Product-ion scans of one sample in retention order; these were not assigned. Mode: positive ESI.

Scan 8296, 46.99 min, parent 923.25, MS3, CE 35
<masses>893.340 891.550 911.739 873.751 904.921 866.454 895.062 898.235 908.016 890.734 796.795 808.667 885.921 877.394 907.331 900.062 868.151 875.039 912.430 894.120 854.796 852.281 393.431 730.591 821.202 531.464 268.555 411.314</masses>
<heights>100 94 81 71 70 69 57 54 52 51 44 44 34 30 29 29 24 24 24 17 14 14 13 12 6 6 4 3</heights>

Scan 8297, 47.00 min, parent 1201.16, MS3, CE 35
<masses>1139.076 1139.739 1186.259 1129.656 1177.307 1171.836 1124.668 1180.549 1162.766 1155.196 1157.565 1146.108 1168.278 1182.752 1143.253 1081.689 1096.323 1175.189 1083.855 1191.872 1117.746 1158.751 1163.423 1109.393 1155.972 1153.757 1077.203 1154.481</masses>
<heights>100 67 58 51 37 28 27 26 24 24 21 19 19 17 16 16 16 15 14 14 12 12 11 10 10 10 10 10</heights>

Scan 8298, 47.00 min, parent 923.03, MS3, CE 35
<masses>897.024 911.661 898.244 886.660 900.051 900.884 894.394 868.140 870.593 876.755 909.428 908.458 872.494 891.411 890.598 912.691 852.393 893.255 854.981 902.240 274.166 904.909 292.188 849.659</masses>
<heights>100 82 65 56 55 48 41 35 33 30 28 27 25 25 24 23 18 15 13 13 9 5 4 4</heights>

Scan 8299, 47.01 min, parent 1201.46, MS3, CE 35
<masses>1139.277 1129.801 1186.276 1187.029 1181.337 1155.784 1168.529 1180.295 1133.475 1124.659 1157.791 1191.917 1150.308 1177.244 1158.452 1177.949 1146.531 1189.869 1142.303 1116.870 1139.996 1175.162 1172.952 1182.145 1172.184 1118.179 1095.173 1048.607</masses>
<heights>100 62 61 30 22 17 16 13 13 12 11 7 7 7 6 6 6 5 5 5 5 5 5 5 5 4 4 4</heights>

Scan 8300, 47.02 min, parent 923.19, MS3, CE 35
<masses>893.445 911.946 900.113 898.384 890.558 905.355 886.170 889.198 879.640 878.826 904.559 554.595 896.915 353.582 274.318 681.621</masses>
<heights>100 49 43 41 31 23 16 13 11 10 7 6 4 4 3 3</heights>

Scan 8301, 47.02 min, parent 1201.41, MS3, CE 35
<masses>1139.401 1186.359 1130.150 1181.049 1118.295 1180.238 1187.095 1146.814 1177.620 1191.793 1168.716 1140.120 1163.384 1187.954 1168.052 1189.424 1166.255 1109.478 1117.499 1125.026 1157.573 1099.971 1183.896 1148.705 1098.197 1025.647 1149.341 1112.754</masses>
<heights>100 62 41 35 23 23 19 15 14 14 13 12 12 12 11 9 9 9 8 8 8 8 7 7 7 6 6 6</heights>

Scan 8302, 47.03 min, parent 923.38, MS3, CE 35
<masses>911.526 898.555 894.109 904.449 888.502 893.313 905.461 881.006 872.084 912.738 853.989 882.429 909.042 879.297 848.315 889.267 906.311 900.013 874.200 897.445 863.320 895.511 891.556 890.556 909.981 782.817 613.708 900.755</masses>
<heights>100 95 68 67 45 35 29 25 23 22 22 21 20 20 19 18 18 17 15 15 14 13 12 12 12 10 8 5</heights>

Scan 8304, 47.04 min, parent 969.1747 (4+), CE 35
<masses>923.265 1201.215 1202.130 918.833 1975.430 1259.279 945.134 1192.036 946.790 1260.123 916.704 940.324 1139.361 937.847 958.031 1236.297 1268.654 951.235 951.969 1253.586 1192.978 950.587 958.675 1996.626 1140.173 943.936 1195.404 1249.518</masses>
<heights>100 92 89 33 31 30 28 25 21 21 20 19 18 18 17 14 13 13 12 12 12 11 11 11 11 10 10 10</heights>

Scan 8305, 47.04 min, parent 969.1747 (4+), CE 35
<masses>1201.097 923.167 1201.739 1259.431 918.640 1192.074 945.019 1955.937 1195.626 915.889 958.141 1139.637 1186.610 1253.336 936.863 940.123 937.966 951.106 951.987 946.437 1896.231 1248.775 932.576 1250.056 1254.019 942.019 943.623 1236.137</masses>
<heights>100 93 85 64 37 36 35 28 27 25 24 23 17 16 16 16 15 14 14 14 13 13 12 11 10 10 10 10</heights>

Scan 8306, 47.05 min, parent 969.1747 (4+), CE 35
<masses>1201.772 923.598 922.969 958.256 918.997 1259.273 1260.170 945.437 1996.510 946.599 1974.167 1254.280 950.698 951.645 1186.783 947.496 1191.798 944.627 937.623 1139.268 940.256 1193.095 953.791 933.117 1156.036 1249.730 1192.490 1965.363</masses>
<heights>100 35 23 17 14 14 12 11 10 10 8 8 8 8 7 7 7 7 6 6 6 5 5 5 5 5 4 4</heights>

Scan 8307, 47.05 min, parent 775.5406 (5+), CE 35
<masses>945.063 952.156 937.382 936.739 927.225 1939.639 941.631 940.474 1979.292 894.499 766.701 749.851 760.920 1983.530 927.868 930.244 1968.916 1963.302</masses>
<heights>100 23 19 18 9 8 7 4 4 4 3 3 3 3 3 3 2 2</heights>

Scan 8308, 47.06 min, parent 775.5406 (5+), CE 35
<masses>944.720 936.732 951.730 1971.055 927.000 941.136 940.209 749.588 894.089 1933.956 937.736 901.372 916.827 755.287 920.217 756.243 932.329 766.742 760.930 733.001 929.877 1916.358 922.524 1949.020 1865.751</masses>
<heights>100 36 27 18 14 7 5 5 4 4 4 3 3 3 2 2 2 2 2 2 2 2 2 2 2</heights>

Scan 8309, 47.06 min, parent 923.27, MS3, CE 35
<masses>898.114 893.354 891.335 911.894 904.107 904.928 896.045 873.655 884.307 887.032 841.773 905.865 847.987 871.611 898.940 894.710 912.801 863.467 859.836 899.940 855.242 907.498 872.567 892.284 887.814 644.326 913.859 395.148</masses>
<heights>100 98 75 70 62 47 41 34 33 28 28 26 23 20 19 18 16 15 13 12 11 10 9 8 7 6 4 3</heights>

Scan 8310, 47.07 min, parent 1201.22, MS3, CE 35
<masses>1129.885 1139.646 1186.916 1185.883 1157.714 1170.080 1138.926 1189.860 1118.829 1163.314 1143.883 1175.187 1150.002 1170.839 1106.980 1068.589 1156.069 1159.155 1177.359 1093.542 1191.720 1130.948 1134.038 1046.282 1101.543 852.970 1189.096 1000.591</masses>
<heights>100 95 71 57 53 52 48 39 29 28 25 24 22 22 19 19 16 16 16 15 15 15 14 14 11 9 7 5</heights>

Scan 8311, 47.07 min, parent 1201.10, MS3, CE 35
<masses>1139.106 1186.485 1129.935 1139.807 1180.901 1124.448 1171.482 1162.783 1150.243 1177.390 1133.064 1157.300 1123.106 1114.754 1191.420 1183.807 1175.516 1182.796 1164.830 1179.656 1098.919 1117.537 1149.184 1141.153 1085.385 1086.869 1189.239 1084.596</masses>
<heights>100 82 43 36 33 29 22 20 20 16 15 14 12 12 11 11 9 9 9 8 7 7 7 7 6 6 6 6</heights>

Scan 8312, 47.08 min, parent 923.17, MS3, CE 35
<masses>848.893 900.015 898.231 891.148 880.414 894.005 900.837 872.237 895.003 907.852 879.265 868.746 869.608 904.754 873.796 876.068 847.137 854.680 897.436 885.821 903.185 850.115 857.000 911.834 275.375 776.931 855.293 274.449</masses>
<heights>100 89 86 85 84 83 79 79 73 68 60 57 54 43 40 40 39 28 26 21 21 19 17 16 14 10 9 6</heights>

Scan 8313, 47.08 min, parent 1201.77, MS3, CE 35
<masses>1139.379 1187.056 1155.384 1186.246 1130.411 1125.309 1191.893 1181.125 1177.120 1168.551 1129.641 1145.380 1182.751 1117.618 1149.670 1163.213 1124.213 1172.824 1150.907 1140.510 1171.835 1118.478 1112.163 1157.958 1072.060 1133.183 1121.143 1134.149</masses>
<heights>100 54 22 21 18 18 14 13 12 11 10 7 7 7 7 7 7 6 6 6 6 6 6 5 5 5 5 4</heights>

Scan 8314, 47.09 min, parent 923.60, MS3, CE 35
<masses>891.572 848.277 897.639 876.984 904.566 855.790 911.954 888.528 899.863 892.706 898.336 912.685 881.929 901.254 894.553 797.245 273.837</masses>
<heights>100 61 54 53 50 37 32 30 25 25 24 18 16 14 13 10 6</heights>

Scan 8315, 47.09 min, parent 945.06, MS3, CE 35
<masses>898.308 933.565 911.895 899.047 894.051 926.325 921.415 919.557 917.447 922.320 914.962 861.469 862.571 923.434 892.054 876.750 869.602 895.204 934.522 886.050 890.789 930.201 889.997 931.135 907.874 875.553 926.952 505.345</masses>
<heights>100 40 31 27 22 22 19 15 11 10 10 9 8 7 7 7 6 6 6 6 6 6 6 5 5 5 5 5</heights>

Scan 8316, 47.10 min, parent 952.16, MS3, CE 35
<masses>905.257 940.780 928.756 906.027 913.218 921.758 932.889 900.982 927.176 883.007 844.370 901.712 841.248 902.326 886.666 934.195 918.992 899.239 925.103 878.692 941.450 925.787 917.112 274.318 920.180 917.989 798.597 897.211</masses>
<heights>100 63 46 41 34 30 28 20 20 19 19 18 16 15 14 13 11 10 9 9 9 8 8 5 4 4 3 3</heights>

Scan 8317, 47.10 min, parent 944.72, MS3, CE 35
<masses>898.209 893.769 933.332 912.059 907.273 916.503 925.800 921.322 914.667 891.035 936.083 929.344 873.135 917.415 905.191 856.817 886.738 877.823 855.760 880.107 869.544 927.081 924.821 934.018 883.828 815.985 879.405 868.415</masses>
<heights>100 62 57 52 39 31 29 29 20 19 15 13 11 10 10 9 9 8 7 7 6 6 6 6 5 5 5 5</heights>

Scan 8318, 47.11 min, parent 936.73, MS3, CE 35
<masses>890.112 883.315 911.929 885.745 918.034 904.441 894.127 918.769 915.371 925.293 869.648 905.263 906.397 907.727 925.940 920.589 878.698 909.792 867.910 861.976 884.234 848.098 908.948 778.263 871.391 886.405 426.244 579.917</masses>
<heights>100 73 46 40 32 31 24 23 20 16 16 16 15 14 14 13 13 12 11 9 8 8 7 5 5 4 4 3</heights>

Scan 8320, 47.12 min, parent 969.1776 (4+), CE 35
<masses>923.324 1201.261 1202.045 1259.512 1960.367 1998.403 1139.516 918.737 1192.064 946.610 944.576 958.213 952.005 1186.725 1268.806 1254.261 945.323 916.543 940.671 1974.542 950.896 1249.960 937.901 1982.709 936.917 1996.228 1991.671 1192.869</masses>
<heights>100 91 62 36 28 26 25 25 21 20 19 18 16 16 16 15 15 15 14 14 11 10 10 10 10 8 8 8</heights>

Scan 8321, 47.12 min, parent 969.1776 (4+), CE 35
<masses>923.171 1201.134 1201.745 1259.261 1259.873 958.275 918.666 1972.356 944.938 1984.036 950.796 1969.280 1139.281 1192.433 1191.812 1994.744 937.092 1980.514 1249.959 938.008 916.275 952.140 1795.581 1268.869 945.982 920.077 1186.202 1253.914</masses>
<heights>100 92 82 36 32 30 30 29 26 22 21 21 21 18 18 18 17 16 16 15 15 14 14 14 14 14 14 13</heights>

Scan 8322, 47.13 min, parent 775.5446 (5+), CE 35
<masses>944.933 936.889 951.996 1992.773 1919.360 941.272 1967.714 927.116 940.430 1993.486 1984.839 894.526 760.939 932.502 756.256 733.366 947.577 1960.761 1969.657 1987.396 916.643 946.183 1946.961 1968.832</masses>
<heights>100 29 25 20 15 7 6 4 4 4 4 3 3 3 3 3 3 3 3 3 2 2 2 2</heights>

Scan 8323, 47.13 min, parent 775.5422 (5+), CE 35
<masses>945.162 937.053 952.114 1999.892 927.330 944.423 1916.926 1996.771 1945.598 941.351 951.381 1903.067 760.903 1841.348 929.895 1899.753 756.035 901.897 932.650 940.344 894.153 1972.392 749.762 947.870 1936.188 894.849</masses>
<heights>100 36 30 17 10 10 8 7 6 6 5 4 4 4 4 3 3 3 3 3 3 3 3 3 2 2</heights>

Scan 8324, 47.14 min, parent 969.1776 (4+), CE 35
<masses>1201.487 923.057 1202.279 923.787 1259.774 944.690 918.640 1192.373 958.625 1139.577 1196.724 946.838 916.477 1954.682 1195.755 937.819 1200.819 950.599 1186.396 951.357 941.321 1249.589 940.452 1921.643 945.439 1260.529 1268.808 1140.603</masses>
<heights>100 70 69 47 39 29 26 26 26 19 17 17 16 16 15 14 14 13 13 12 11 11 11 11 11 11 10 10</heights>

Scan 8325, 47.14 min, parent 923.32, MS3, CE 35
<masses>911.345 866.158 899.727 890.545 873.951 893.178 883.131 897.634 875.190 872.060 898.304 912.294 876.217 843.641 895.444 870.388 274.281 661.597</masses>
<heights>100 78 75 51 44 35 35 32 26 25 22 22 21 17 16 13 12 8</heights>

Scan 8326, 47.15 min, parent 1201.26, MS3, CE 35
<masses>1139.347 1186.312 1124.744 1180.628 1130.248 1187.069 1155.744 1189.337 1129.641 1168.773 1162.512 1174.495 1167.979 1106.392 1146.241 1191.995 1055.840 1171.928 1181.366 1154.124 1147.518 1149.016 1140.361 1116.552 1097.249 1126.689 1177.909 1107.365</masses>
<heights>100 58 30 24 23 21 19 18 16 13 13 12 12 12 11 10 10 10 10 10 10 9 9 8 8 7 7 7</heights>

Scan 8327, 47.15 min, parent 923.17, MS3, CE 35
<masses>898.472 911.573 891.466 894.213 897.690 912.247 852.377 841.480 899.915 894.964 873.739 908.798 865.915 905.721 890.674 863.823 892.841 875.131 861.989 275.074 582.455 253.811 872.543</masses>
<heights>100 90 89 74 73 67 48 45 39 39 33 30 28 28 26 26 22 21 16 9 7 7 3</heights>

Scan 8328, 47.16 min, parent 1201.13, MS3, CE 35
<masses>1139.480 1129.893 1186.115 1186.775 1155.626 1138.759 1180.836 1133.102 1123.996 1177.522 1158.697 1157.680 1168.185 1151.644 1146.243 1191.705 1149.109 1118.735 1189.652 1142.779 1164.378 1087.871 1163.648 1179.582 1183.031 1162.419 1128.310 1150.903</masses>
<heights>100 69 49 49 34 34 30 27 27 26 25 22 20 20 16 16 15 15 14 11 11 11 10 9 9 9 9 8</heights>

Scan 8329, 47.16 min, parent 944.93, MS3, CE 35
<masses>898.443 933.497 893.609 921.917 891.247 926.421 919.140 915.006 925.443 897.362 876.723 912.333 921.261 868.475 869.700 894.400 880.549 928.638 907.559 916.530 923.242 904.787 887.342 902.043 910.237 911.380 917.758 924.338</masses>
<heights>100 42 29 22 21 14 12 11 10 10 9 8 8 8 8 7 7 7 6 6 6 5 5 5 5 4 4 4</heights>

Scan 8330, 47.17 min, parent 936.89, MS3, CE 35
<masses>890.435 911.952 918.941 885.925 925.292 904.345 918.048 907.810 921.021 913.367 900.747 878.954 916.114 862.029 907.138 883.320 894.093 897.719 861.088 851.078 872.122 811.376 927.640 837.599 926.558 877.612 884.740 815.731</masses>
<heights>100 95 71 62 41 33 31 30 28 23 22 18 18 18 18 17 14 14 14 14 13 13 13 13 12 11 11 11</heights>

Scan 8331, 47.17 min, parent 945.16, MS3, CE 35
<masses>898.425 893.842 921.501 933.384 891.551 912.116 926.717 934.034 894.740 913.100 925.986 916.953 874.954 896.052 907.820 879.698 876.752 885.080 931.404 904.744 935.741 899.556 857.203 915.414 875.848 889.283 882.404 923.538</masses>
<heights>100 58 37 37 29 26 25 21 14 14 11 11 10 10 9 8 8 7 7 6 6 6 6 6 5 5 5 5</heights>

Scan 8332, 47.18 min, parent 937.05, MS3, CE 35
<masses>890.471 912.024 914.005 847.788 917.659 843.897 913.098 858.284 895.309 916.990 837.207 909.444 885.590 919.137 899.100 725.278 861.860 883.220 925.794 922.354 908.092 647.836 879.115 721.574 891.097</masses>
<heights>100 93 88 50 44 43 43 40 34 26 26 26 24 22 18 15 13 13 11 9 9 8 5 5 4</heights>

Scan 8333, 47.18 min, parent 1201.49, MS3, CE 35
<masses>1139.301 1186.499 1130.569 1177.681 1133.628 1129.772 1124.722 1180.821 1155.465 1181.893 1172.244 1190.196 1072.679 1107.496 1142.068 1162.959 1140.052 1184.958 1149.118 1157.761 1154.188 1187.336 1121.549 1191.912 1168.651 1156.112 1179.915 1106.431</masses>
<heights>100 68 61 42 40 37 37 35 34 21 19 19 18 18 17 17 17 16 16 15 15 14 14 14 14 13 13 12</heights>

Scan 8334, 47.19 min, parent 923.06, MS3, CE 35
<masses>911.814 897.938 898.570 891.196 900.208 886.633 902.014 866.417 903.060 872.375 893.186 851.016 883.603 881.138 907.676 855.004 905.039 876.209 887.416 865.306 820.225 272.052 639.296 534.410 885.801 900.925 894.380 655.765</masses>
<heights>100 77 67 52 43 42 34 29 27 24 23 23 22 18 16 15 14 13 12 11 8 6 5 4 3 3 3 3</heights>

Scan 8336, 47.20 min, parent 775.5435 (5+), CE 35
<masses>944.886 936.946 951.939 927.149 1878.915 941.554 940.700 760.937 756.148 749.651 894.323 766.997 901.684 922.890</masses>
<heights>100 39 24 14 6 5 5 4 3 3 3 3 2 2</heights>

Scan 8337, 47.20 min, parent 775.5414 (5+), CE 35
<masses>945.058 936.993 1992.267 952.001 927.165 1988.925 941.191 749.723 756.338 1968.209 1879.638 1984.878 1981.790 1985.489 1890.760 927.795 930.265 894.413 733.204 944.307 938.104 916.902 1983.203 932.976 1981.149 1972.632</masses>
<heights>100 45 33 31 11 8 7 5 5 5 5 5 4 4 4 4 3 3 3 3 3 3 3 2 2 2</heights>

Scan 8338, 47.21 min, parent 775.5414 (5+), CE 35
<masses>945.051 937.290 952.540 951.757 1997.523 936.626 1999.892 927.699 1988.353 926.939 940.783 930.159 1948.170 941.562 1986.730 750.028 756.081 894.403 760.689 920.375 916.629 898.561</masses>
<heights>100 25 15 13 13 12 10 7 6 5 4 4 4 4 4 3 3 3 3 2 2 2</heights>

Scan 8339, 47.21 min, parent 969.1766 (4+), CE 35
<masses>1201.234 923.049 1982.507 1259.458 1984.127 944.963 1191.731 1996.109 918.553 946.253 916.246 1994.828 1139.505 1971.153 1195.424 958.000 1192.375 940.141 1258.846 937.839 1253.568 936.827 950.925 1972.919 1268.726 951.771 1186.396 1249.979</masses>
<heights>100 55 36 26 24 19 16 14 14 13 13 12 12 11 11 11 10 10 9 9 9 9 8 8 8 7 7 7</heights>

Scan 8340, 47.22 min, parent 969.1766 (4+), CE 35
<masses>1201.751 923.605 1260.100 922.945 918.791 1192.635 945.243 944.551 958.337 1990.511 1942.509 1259.262 1202.906 1984.902 1952.605 940.353 950.963 1187.222 953.790 1249.599 1139.405 1269.484 1195.712 941.366 951.779 1191.884 1956.025 1254.551</masses>
<heights>100 55 30 24 22 20 19 16 16 16 15 13 12 11 11 11 10 10 9 9 8 8 8 8 7 7 7 7</heights>

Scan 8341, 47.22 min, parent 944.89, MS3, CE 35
<masses>898.412 893.892 912.241 933.473 921.550 926.243 925.182 914.821 891.677 919.066 929.577 900.768 907.337 879.963 874.799 887.213 930.978 927.164 930.311 916.613 890.703 872.846 871.107 928.723 910.194 883.795 869.641 920.136</masses>
<heights>100 59 43 28 25 18 15 13 13 12 11 10 10 10 9 9 8 8 8 7 7 7 7 7 7 7 6 6</heights>

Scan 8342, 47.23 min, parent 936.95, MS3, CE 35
<masses>890.374 885.680 911.737 918.035 902.878 925.801 879.590 889.035 912.736 853.295 872.717 892.934 908.897 868.872 884.482 861.957 913.546 878.408 919.170 905.013 777.550 883.715 849.968 840.072 926.535 924.566 822.891 901.814</masses>
<heights>100 53 37 30 27 26 23 23 22 21 19 17 16 15 15 14 11 11 11 11 11 10 10 9 7 7 7 6</heights>

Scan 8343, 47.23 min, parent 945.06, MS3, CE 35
<masses>898.469 893.788 921.518 926.128 933.590 911.666 919.615 894.461 929.049 927.429 915.345 879.370 891.765 907.451 876.450 922.131 929.822 922.790 913.071 931.516 866.052 863.379 874.288 934.461 875.140 891.065 890.013 900.800</masses>
<heights>100 15 13 13 13 12 11 10 10 9 8 6 6 6 6 6 5 5 5 5 4 4 4 4 3 3 3 3</heights>

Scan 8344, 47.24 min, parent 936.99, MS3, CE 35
<masses>913.550 889.636 893.425 873.206 878.804 917.491 890.581 903.250 907.346 813.199 868.179 924.229 912.245 871.510 883.894 897.241 885.659 902.322 923.081 921.728 888.530 896.377 766.533 848.412 887.770 837.079 900.538 918.260</masses>
<heights>100 89 40 39 39 35 32 32 31 28 26 24 24 23 23 22 22 19 19 18 17 16 15 13 12 11 10 10</heights>

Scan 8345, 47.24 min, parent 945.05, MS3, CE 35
<masses>898.656 894.080 933.402 897.883 916.802 919.785 915.414 922.045 926.693 918.956 912.621 911.725 905.401 925.918 908.071 900.717 886.915 924.064 909.745 893.401 870.358 916.196 931.762 891.906 884.249 881.915 928.539 901.515</masses>
<heights>100 43 26 21 17 14 13 13 12 11 11 11 10 10 9 9 9 8 8 8 8 8 7 7 7 6 6 6</heights>

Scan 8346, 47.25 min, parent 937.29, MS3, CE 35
<masses>890.479 886.237 911.872 925.409 891.144 907.096 918.335 919.086 922.216 905.563 912.486 908.029 883.696 909.268 927.863 900.757 920.834 844.288 866.342 888.037 926.394 904.263 868.834 894.135 871.772 913.851 870.661 928.588</masses>
<heights>100 57 35 34 34 34 27 27 26 25 24 23 21 20 16 15 14 11 10 10 10 10 9 9 9 9 9 7</heights>

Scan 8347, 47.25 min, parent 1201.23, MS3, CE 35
<masses>1186.746 1139.164 1186.019 1146.486 1130.164 1181.960 1177.289 1179.539 1129.552 1180.734 1155.320 1117.838 1123.997 1175.649 1139.854 1157.936 1118.692 1124.819 1172.327 1144.773 1173.080 1106.043 1038.659 1189.657 1112.142 1170.089 1174.052 1148.384</masses>
<heights>100 88 65 52 49 45 43 34 29 26 24 22 21 20 18 17 14 14 14 13 12 12 12 12 12 11 11 11</heights>

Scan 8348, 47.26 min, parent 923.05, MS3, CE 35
<masses>911.698 886.084 897.664 914.494 818.228 900.084 909.411 852.094 854.251 861.243 887.641 901.710 868.867 878.894 903.877 876.110 905.334 912.529 899.274 883.229 839.550 847.320 873.780 890.795 893.684 802.364 894.563 846.518</masses>
<heights>100 46 44 40 39 34 33 30 30 30 28 27 24 24 23 21 21 20 19 19 18 18 17 17 16 15 15 15</heights>

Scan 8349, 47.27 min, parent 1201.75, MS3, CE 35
<masses>1139.559 1186.722 1130.195 1156.486 1182.009 1192.110 1169.179 1183.133 1187.587 1144.453 1163.185 1130.960 1125.297 1124.454 1112.373 1160.066 1171.776 1150.485 1155.469 1151.114 1158.476 1180.764 1114.065 1123.261 1153.993 1057.405 1157.721 1178.036</masses>
<heights>100 78 57 24 22 19 18 18 14 14 12 12 12 10 9 9 9 9 9 9 8 8 8 8 7 7 7 7</heights>

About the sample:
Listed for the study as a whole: food metagenome, blank sample
MS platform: LTQ-FT (Thermo Fisher Scientific)
Sample: organism: food metagenome; food: Tofu
Data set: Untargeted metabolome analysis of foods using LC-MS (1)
